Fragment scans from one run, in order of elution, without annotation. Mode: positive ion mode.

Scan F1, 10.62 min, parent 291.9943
60.0891 30
69.9647 25
168.0087 34
239.7885 33
268.9774 679
269.0556 244
275.0893 32
291.9938 999

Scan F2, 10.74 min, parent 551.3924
57.0703 40
95.0852 24
163.9172 20
181.0356 21
264.7706 25
281.2954 39
282.2791 212
295.3076 29
296.2948 157
299.3056 36
299.3476 27
310.3090 26
526.7780 27
551.3934 999

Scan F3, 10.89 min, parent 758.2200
73.0472 327
91.0575 660
114.0735 53
149.0450 277
167.0556 582
221.0842 113
225.0435 247
239.0954 298
281.0517 105
285.0103 52
299.0615 999
344.9771 95
355.0709 101
359.0294 316

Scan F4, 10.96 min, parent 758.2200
73.0471 262
91.0574 619
114.0734 110
149.0450 253
167.0556 525
221.0846 111
225.0432 250
239.0952 296
281.0508 141
285.0097 96
299.0615 999
344.9769 114
355.0701 140
359.0287 323

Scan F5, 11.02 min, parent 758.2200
73.0471 499
91.0575 508
149.0450 324
167.0556 512
221.0845 114
225.0432 268
239.0950 300
281.0508 147
285.0096 106
299.0614 999
344.9766 126
355.0700 134
359.0288 300
415.0373 92

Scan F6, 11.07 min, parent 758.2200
73.0471 367
91.0575 556
149.0450 281
167.0556 521
221.0847 121
225.0432 260
239.0952 313
281.0509 134
285.0097 108
299.0616 999
344.9769 117
355.0704 141
359.0291 311
415.0370 89

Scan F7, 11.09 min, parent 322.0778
281.0509 110
283.0304 110
299.0616 999
322.0776 31

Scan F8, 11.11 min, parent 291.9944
108.9040 64
110.0975 62
251.0474 104
268.9774 689
269.0553 578
291.9939 999

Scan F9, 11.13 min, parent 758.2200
73.0471 219
91.0575 585
149.0450 237
167.0556 477
221.0848 104
225.0430 259
239.0953 297
281.0511 142
285.0100 87
299.0615 999
344.9764 106
355.0711 130
359.0286 328
758.2289 79

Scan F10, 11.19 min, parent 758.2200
73.0470 265
91.0574 541
114.0739 71
149.0447 262
167.0553 458
225.0435 234
239.0956 318
281.0518 141
299.0612 999
344.9767 72
355.0708 133
359.0283 270
415.0359 61
429.0895 130

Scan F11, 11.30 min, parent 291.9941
56.9439 51
84.9671 56
151.1243 65
211.0245 82
267.0373 82
268.9785 155
269.0570 999
291.9940 759

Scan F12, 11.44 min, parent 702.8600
90.9768 603
158.9643 605
226.9518 999
227.2015 116
362.9272 106
430.9144 212

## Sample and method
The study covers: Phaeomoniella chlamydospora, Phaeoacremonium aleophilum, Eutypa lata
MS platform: Q Exactive
Material: fungal culture extract
Study: Fungal Siderophores
Keywords: Wine, Fungus, Siderophore
